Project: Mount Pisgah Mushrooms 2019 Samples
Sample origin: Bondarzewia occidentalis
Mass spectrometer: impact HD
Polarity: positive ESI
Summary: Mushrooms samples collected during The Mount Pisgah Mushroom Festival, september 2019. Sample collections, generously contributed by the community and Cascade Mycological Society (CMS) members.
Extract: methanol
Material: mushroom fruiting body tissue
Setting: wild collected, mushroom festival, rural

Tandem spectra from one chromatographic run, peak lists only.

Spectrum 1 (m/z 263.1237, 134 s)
"M/Z","Height"
"120.0542","999"
"116.0432","215"
"103.0257","123"
"70.0321","72"
"121.0573","59"
"160.0523","39"

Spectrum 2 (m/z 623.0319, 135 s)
"M/Z","Height"
"623.0318","999"
"540.0032","875"
"477.9839","321"
"558.0142","280"
"393.9640","178"
"475.9906","157"
"455.9812","151"
"541.0064","109"
"413.9681","106"
"331.9412","103"
"415.9658","86"
"351.9492","65"
"457.9764","64"
"289.9304","59"

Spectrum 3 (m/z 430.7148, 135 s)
"M/Z","Height"
"129.0769","999"
"231.0810","498"
"414.2240","458"
"203.0841","456"
"120.0383","359"
"396.2145","355"
"217.0995","353"
"213.0683","286"
"327.1258","242"
"84.0141","235"
"171.0930","223"
"301.1341","221"
"199.1598","217"
"213.1052","214"

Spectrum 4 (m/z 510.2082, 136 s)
"M/Z","Height"
"145.0365","999"
"177.0113","391"
"199.0512","316"
"130.0238","314"
"99.0259","185"
"274.0890","160"
"177.9961","130"
"195.0240","126"
"127.0243","97"
"153.0426","93"
"256.0773","91"
"181.0401","83"
"278.1293","78"
"146.0389","73"

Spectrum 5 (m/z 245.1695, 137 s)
"M/Z","Height"
"86.0664","999"
"84.0497","130"
"132.0759","122"
"87.0708","91"
"129.0767","88"
"84.0121","80"
"136.0361","70"
"143.0615","66"
"146.9846","62"
"131.0597","60"
"127.0056","55"
"170.0411","55"
"116.0363","44"
"130.0409","43"

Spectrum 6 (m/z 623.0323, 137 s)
"M/Z","Height"
"623.0310","999"
"540.0029","876"
"477.9846","371"
"558.0129","301"
"475.9881","204"
"393.9618","195"
"455.9815","146"
"415.9675","132"
"413.9680","102"
"331.9409","94"
"541.0063","80"
"351.9504","65"
"289.9307","63"
"353.9452","49"

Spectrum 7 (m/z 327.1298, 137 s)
"M/Z","Height"
"120.0537","999"
"110.0436","406"
"327.1294","303"
"194.0982","301"
"156.0522","194"
"136.0509","170"
"129.0781","155"
"103.0254","111"
"86.0657","106"
"116.0442","101"
"130.0615","100"
"130.0238","91"
"175.0968","89"
"70.0320","85"

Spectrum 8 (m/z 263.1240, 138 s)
"M/Z","Height"
"120.0540","999"
"116.0435","226"
"103.0260","110"
"121.0568","77"
"70.0329","66"

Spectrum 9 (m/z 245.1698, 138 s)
"M/Z","Height"
"86.0659","999"
"84.0142","456"
"228.1427","324"
"132.0765","146"
"129.0417","108"
"210.1284","94"
"105.0421","91"
"69.0376","89"
"174.0600","89"
"84.0501","82"
"197.1109","78"
"127.0061","71"
"145.0386","65"
"87.0688","59"

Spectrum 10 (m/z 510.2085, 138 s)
"M/Z","Height"
"145.0364","999"
"177.0116","595"
"130.0247","530"
"199.0510","430"
"99.0268","365"
"129.0768","324"
"195.0242","221"
"213.1065","203"
"177.9948","192"
"146.0383","182"
"181.0379","173"
"185.0755","170"
"274.0893","170"
"153.0423","169"

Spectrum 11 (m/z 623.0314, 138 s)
"M/Z","Height"
"623.0316","999"
"540.0034","906"
"477.9845","336"
"558.0140","245"
"455.9817","192"
"393.9619","169"
"475.9879","160"
"415.9649","101"
"413.9686","93"
"331.9423","84"
"541.0060","82"
"351.9469","67"
"457.9792","50"
"289.9314","44"

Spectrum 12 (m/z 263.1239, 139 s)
"M/Z","Height"
"120.0539","999"
"116.0436","247"
"103.0254","126"
"121.0580","72"
"70.0322","68"

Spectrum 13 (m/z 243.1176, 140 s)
"M/Z","Height"
"86.0658","999"
"84.0134","687"
"84.0515","206"
"197.1085","191"
"132.0752","168"
"129.0380","156"
"127.0072","135"
"228.1421","100"
"200.1435","95"
"125.0689","84"
"128.0423","84"
"85.0172","82"
"110.0419","78"
"187.0576","71"

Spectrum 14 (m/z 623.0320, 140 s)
"M/Z","Height"
"623.0308","999"
"540.0038","937"
"558.0145","331"
"477.9854","331"
"393.9629","203"
"455.9814","182"
"475.9898","161"
"120.0544","147"
"413.9685","138"
"415.9653","132"
"541.0062","89"
"331.9418","83"
"351.9505","65"
"373.9548","57"

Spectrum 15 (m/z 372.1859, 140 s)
"M/Z","Height"
"324.1812","999"
"127.0063","918"
"269.1173","912"
"251.1057","767"
"328.1937","528"
"110.0431","515"
"370.1892","476"
"145.0187","255"
"270.1183","183"
"84.0504","168"
"129.0787","143"
"252.1060","137"
"329.1973","136"
"120.0544","121"

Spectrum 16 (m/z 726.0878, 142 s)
"M/Z","Height"
"120.0540","999"
"724.5862","767"
"129.0767","178"
"226.1377","121"
"720.5822","113"
"101.0418","109"
"720.3314","103"
"70.0327","101"
"84.0142","99"
"86.0658","98"
"121.0577","97"
"186.0672","85"
"720.8326","83"
"171.0913","74"

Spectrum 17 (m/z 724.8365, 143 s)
"M/Z","Height"
"120.0542","999"
"724.8347","573"
"129.0771","156"
"121.0572","130"
"226.1390","116"
"101.0426","112"
"84.0127","94"
"70.0332","93"
"86.0659","76"
"720.8318","66"
"132.0771","65"
"221.1106","61"
"186.0674","58"
"129.0390","55"

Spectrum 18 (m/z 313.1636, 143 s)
"M/Z","Height"
"127.0240","999"
"81.0139","737"
"313.1641","614"
"129.0765","396"
"311.1807","210"
"110.0432","205"
"267.1547","191"
"84.0491","167"
"186.0849","141"
"86.0672","131"
"223.1293","124"
"168.0384","123"
"70.0322","112"
"175.0953","112"

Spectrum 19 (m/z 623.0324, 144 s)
"M/Z","Height"
"623.0317","999"
"540.0035","835"
"477.9850","336"
"558.0159","269"
"393.9623","198"
"475.9897","184"
"455.9812","145"
"415.9653","116"
"413.9704","113"
"331.9432","95"
"541.0061","88"
"351.9497","84"
"289.9294","64"
"120.0536","56"

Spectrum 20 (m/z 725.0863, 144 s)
"M/Z","Height"
"407.2210","999"
"398.1938","592"
"120.0541","549"
"497.2667","494"
"129.0762","327"
"213.1039","323"
"725.0859","320"
"527.3150","309"
"310.1651","283"
"408.2266","271"
"596.3312","240"
"299.1214","205"
"86.0659","177"
"101.0423","163"

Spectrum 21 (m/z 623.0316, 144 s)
"M/Z","Height"
"623.0309","999"
"540.0034","826"
"477.9849","269"
"558.0154","258"
"393.9630","154"
"455.9807","147"
"475.9878","145"
"415.9673","103"
"413.9712","92"
"331.9434","90"
"541.0067","75"
"129.0752","65"
"457.9761","54"
"289.9302","48"

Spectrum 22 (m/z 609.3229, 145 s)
"M/Z","Height"
"129.0760","999"
"120.0537","809"
"185.0774","314"
"428.2426","251"
"200.1195","235"
"84.0499","225"
"84.0140","207"
"70.0320","206"
"86.0670","193"
"155.0577","185"
"263.1257","185"
"110.0447","175"
"156.0522","174"
"187.0850","164"

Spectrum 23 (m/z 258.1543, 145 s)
"M/Z","Height"
"84.9980","999"
"97.0359","180"
"258.1541","129"
"199.0759","114"
"86.0661","98"
"142.0618","93"
"144.0776","82"
"86.0005","70"
"129.0756","64"
"115.0486","62"
"84.0499","53"
"110.0421","51"
"146.0370","49"
"186.0802","48"

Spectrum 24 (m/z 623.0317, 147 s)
"M/Z","Height"
"623.0311","999"
"540.0029","913"
"477.9853","340"
"558.0141","307"
"475.9882","202"
"455.9832","195"
"393.9621","169"
"415.9663","124"
"331.9427","109"
"413.9707","100"
"351.9513","97"
"541.0046","75"
"120.0547","52"
"457.9791","51"

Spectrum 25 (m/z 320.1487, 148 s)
"M/Z","Height"
"127.0600","999"
"70.0325","692"
"110.0433","659"
"263.1235","414"
"84.0503","308"
"157.0617","277"
"127.0058","268"
"156.0531","255"
"129.0758","197"
"132.0566","193"
"297.0505","186"
"261.0290","174"
"84.9969","164"
"155.0592","160"

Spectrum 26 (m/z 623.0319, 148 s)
"M/Z","Height"
"623.0317","999"
"540.0039","898"
"477.9850","313"
"558.0146","307"
"393.9621","204"
"455.9839","184"
"415.9666","118"
"475.9895","115"
"413.9683","111"
"541.0049","96"
"331.9425","86"
"351.9505","67"
"457.9806","54"
"325.1096","52"

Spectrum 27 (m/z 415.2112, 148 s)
"M/Z","Height"
"355.1219","999"
"116.0432","818"
"159.0537","778"
"187.0510","662"
"86.0661","584"
"141.0417","343"
"102.0256","336"
"201.1034","295"
"110.0428","292"
"129.0771","234"
"229.1360","222"
"337.1125","210"
"356.1260","205"
"72.0488","190"

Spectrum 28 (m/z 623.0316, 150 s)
"M/Z","Height"
"623.0306","999"
"540.0026","809"
"477.9854","298"
"558.0134","219"
"475.9885","180"
"393.9627","128"
"455.9820","116"
"413.9684","96"
"541.0060","89"
"415.9671","77"
"331.9423","65"
"351.9528","57"
"476.2607","45"
"373.9554","43"

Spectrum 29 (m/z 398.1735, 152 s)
"M/Z","Height"
"295.1342","999"
"127.0067","474"
"185.0765","369"
"354.2092","342"
"129.0764","303"
"84.0500","238"
"296.1371","217"
"266.1230","198"
"70.0324","179"
"86.0658","170"
"110.0437","168"
"186.0856","159"
"248.1106","150"
"195.0938","137"

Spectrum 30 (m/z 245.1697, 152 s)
"M/Z","Height"
"86.0661","999"
"137.0202","400"
"130.0239","387"
"84.0144","196"
"105.0415","169"
"117.0417","169"
"129.0426","161"
"185.0773","159"
"110.0433","156"
"127.0083","149"
"169.0559","147"
"128.0356","142"
"225.0840","135"
"131.0581","128"
